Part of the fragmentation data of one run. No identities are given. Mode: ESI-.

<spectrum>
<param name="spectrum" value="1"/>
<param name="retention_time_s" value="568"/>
<data>
  <Peak mz="241.000" intensity="1.00"/>
</data>
</spectrum>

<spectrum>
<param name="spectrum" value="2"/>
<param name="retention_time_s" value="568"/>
<data>
  <Peak mz="255.200" intensity="1.00"/>
</data>
</spectrum>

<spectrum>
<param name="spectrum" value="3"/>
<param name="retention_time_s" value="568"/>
<data>
  <Peak mz="255.200" intensity="1.00"/>
</data>
</spectrum>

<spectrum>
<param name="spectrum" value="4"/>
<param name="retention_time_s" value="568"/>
<data>
  <Peak mz="255.200" intensity="1.00"/>
</data>
</spectrum>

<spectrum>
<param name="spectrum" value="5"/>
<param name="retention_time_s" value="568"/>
<data>
  <Peak mz="255.200" intensity="1.00"/>
</data>
</spectrum>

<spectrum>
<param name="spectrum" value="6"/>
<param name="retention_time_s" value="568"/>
<data>
  <Peak mz="288.290" intensity="1.00"/>
</data>
</spectrum>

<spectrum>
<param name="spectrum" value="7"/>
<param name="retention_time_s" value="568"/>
<data>
  <Peak mz="241.200" intensity="1.00"/>
</data>
</spectrum>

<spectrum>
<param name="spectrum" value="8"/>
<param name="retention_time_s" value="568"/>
<data>
  <Peak mz="241.000" intensity="1.00"/>
</data>
</spectrum>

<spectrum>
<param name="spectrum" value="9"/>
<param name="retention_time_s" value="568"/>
<data>
  <Peak mz="255.200" intensity="1.00"/>
</data>
</spectrum>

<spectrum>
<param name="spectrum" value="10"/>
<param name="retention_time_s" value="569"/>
<data>
  <Peak mz="255.200" intensity="1.00"/>
</data>
</spectrum>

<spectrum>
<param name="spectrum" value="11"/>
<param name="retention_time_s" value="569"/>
<data>
  <Peak mz="255.200" intensity="1.00"/>
</data>
</spectrum>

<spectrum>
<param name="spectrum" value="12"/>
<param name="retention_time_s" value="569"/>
<data>
  <Peak mz="255.200" intensity="1.00"/>
</data>
</spectrum>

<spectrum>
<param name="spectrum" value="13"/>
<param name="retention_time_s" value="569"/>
<data>
  <Peak mz="288.290" intensity="1.00"/>
</data>
</spectrum>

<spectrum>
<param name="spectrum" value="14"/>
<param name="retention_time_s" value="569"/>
<data>
  <Peak mz="241.200" intensity="1.00"/>
</data>
</spectrum>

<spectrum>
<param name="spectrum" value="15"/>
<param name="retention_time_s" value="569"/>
<data>
  <Peak mz="241.000" intensity="1.00"/>
</data>
</spectrum>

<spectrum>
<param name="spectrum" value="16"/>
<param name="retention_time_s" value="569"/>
<data>
  <Peak mz="255.200" intensity="1.00"/>
</data>
</spectrum>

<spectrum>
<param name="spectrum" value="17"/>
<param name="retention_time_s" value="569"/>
<data>
  <Peak mz="255.200" intensity="1.00"/>
</data>
</spectrum>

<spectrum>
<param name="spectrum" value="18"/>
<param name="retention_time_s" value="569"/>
<data>
  <Peak mz="255.200" intensity="1.00"/>
</data>
</spectrum>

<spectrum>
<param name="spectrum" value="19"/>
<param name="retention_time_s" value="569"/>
<data>
  <Peak mz="255.200" intensity="1.00"/>
</data>
</spectrum>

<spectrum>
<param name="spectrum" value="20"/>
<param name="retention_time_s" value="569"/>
<data>
  <Peak mz="288.290" intensity="1.00"/>
</data>
</spectrum>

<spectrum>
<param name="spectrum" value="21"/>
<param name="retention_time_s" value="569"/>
<data>
  <Peak mz="241.200" intensity="1.00"/>
</data>
</spectrum>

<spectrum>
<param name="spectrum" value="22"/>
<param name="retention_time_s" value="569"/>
<data>
  <Peak mz="241.000" intensity="1.00"/>
</data>
</spectrum>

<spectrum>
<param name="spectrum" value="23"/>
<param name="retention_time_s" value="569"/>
<data>
  <Peak mz="255.200" intensity="1.00"/>
</data>
</spectrum>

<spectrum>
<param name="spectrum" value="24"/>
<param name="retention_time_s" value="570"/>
<data>
  <Peak mz="255.200" intensity="1.00"/>
</data>
</spectrum>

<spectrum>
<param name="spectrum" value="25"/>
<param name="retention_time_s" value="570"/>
<data>
  <Peak mz="255.200" intensity="1.00"/>
</data>
</spectrum>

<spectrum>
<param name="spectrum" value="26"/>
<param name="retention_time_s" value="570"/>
<data>
  <Peak mz="255.200" intensity="1.00"/>
</data>
</spectrum>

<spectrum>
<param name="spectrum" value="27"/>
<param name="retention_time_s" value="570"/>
<data>
  <Peak mz="288.290" intensity="1.00"/>
</data>
</spectrum>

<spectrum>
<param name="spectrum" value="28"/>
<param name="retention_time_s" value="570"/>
<data>
  <Peak mz="241.200" intensity="1.00"/>
</data>
</spectrum>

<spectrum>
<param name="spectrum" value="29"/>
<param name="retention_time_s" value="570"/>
<data>
  <Peak mz="241.000" intensity="1.00"/>
</data>
</spectrum>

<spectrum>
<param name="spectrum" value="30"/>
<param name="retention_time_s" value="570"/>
<data>
  <Peak mz="255.200" intensity="1.00"/>
</data>
</spectrum>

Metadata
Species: Mus musculus
Acquired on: Agilent 6460 QQQ
Run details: material: liver metabolite extract with MED1 condensates; metabolite timing: added before incubation; extract: no heat step; treatment: MED1 low-complexity domain with 150 nM RNA; fraction: input; method: standard dilution 1 in 20
Dataset: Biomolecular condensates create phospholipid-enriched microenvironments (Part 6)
